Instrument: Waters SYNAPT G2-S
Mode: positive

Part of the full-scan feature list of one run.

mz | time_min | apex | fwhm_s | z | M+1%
597.1592 | 21.26 | 1.1e3 | 50 | - | -
583.2989 | 21.26 | 7.0e2 | 210 | - | -
824.2834 | 21.32 | 9.6e2 | 51 | - | -
430.0872 | 21.32 | 7.9e2 | 24 | - | -
227.1831 | 21.32 | 6.4e2 | 50 | - | -
137.0464 | 21.32 | 6.2e2 | 33 | - | -
301.1766 | 21.32 | 5.9e2 | 34 | - | -
803.3238 | 21.32 | 5.9e2 | 21 | - | -
333.1696 | 21.32 | 5.6e2 | 38 | - | -
327.3802 | 21.32 | 5.3e2 | 29 | - | -
745.2283 | 21.32 | 5.1e2 | 38 | - | -
735.1644 | 21.32 | 4.9e2 | 29 | - | -
774.2078 | 21.40 | 1.3e3 | 45 | - | -
643.1485 | 21.40 | 9.7e2 | 46 | - | -
836.2175 | 21.40 | 9.1e2 | 38 | - | -
662.2209 | 21.40 | 6.3e2 | 38 | - | -
820.3474 | 21.40 | 5.9e2 | 38 | - | -
195.1566 | 21.40 | 5.1e2 | 29 | - | -
721.1414 | 21.46 | 1.5e3 | 29 | - | -
744.2133 | 21.46 | 8.3e2 | 26 | - | -
473.3189 | 21.46 | 5.9e2 | 93 | - | -
278.1078 | 21.46 | 5.6e2 | 55 | - | -
468.1716 | 21.46 | 5.3e2 | 26 | - | -
294.2052 | 21.46 | 5.0e2 | 46 | - | -
837.1888 | 21.54 | 1.2e3 | 45 | - | -
705.2299 | 21.54 | 7.4e2 | 62 | - | -
745.2131 | 21.54 | 6.6e2 | 76 | - | -
522.5952 | 21.54 | 6.6e2 | 33 | - | -
593.2679 | 21.60 | 9.9e2 | 45 | - | -
848.2426 | 21.60 | 9.4e2 | 29 | - | -
799.3349 | 21.60 | 8.2e2 | 67 | - | -
605.3942 | 21.60 | 7.6e2 | 83 | - | -
774.1907 | 21.60 | 6.7e2 | 62 | - | -
722.1544 | 21.60 | 6.5e2 | 76 | - | -
475.1497 | 21.60 | 5.3e2 | 34 | - | -
793.1737 | 21.68 | 1.2e3 | 72 | - | -
273.1661 | 21.68 | 1.1e3 | 294 | - | -
802.3394 | 21.68 | 1.1e3 | 193 | - | -
559.0902 | 21.68 | 1.0e3 | 197 | - | -
674.2327 | 21.68 | 9.3e2 | 55 | - | -
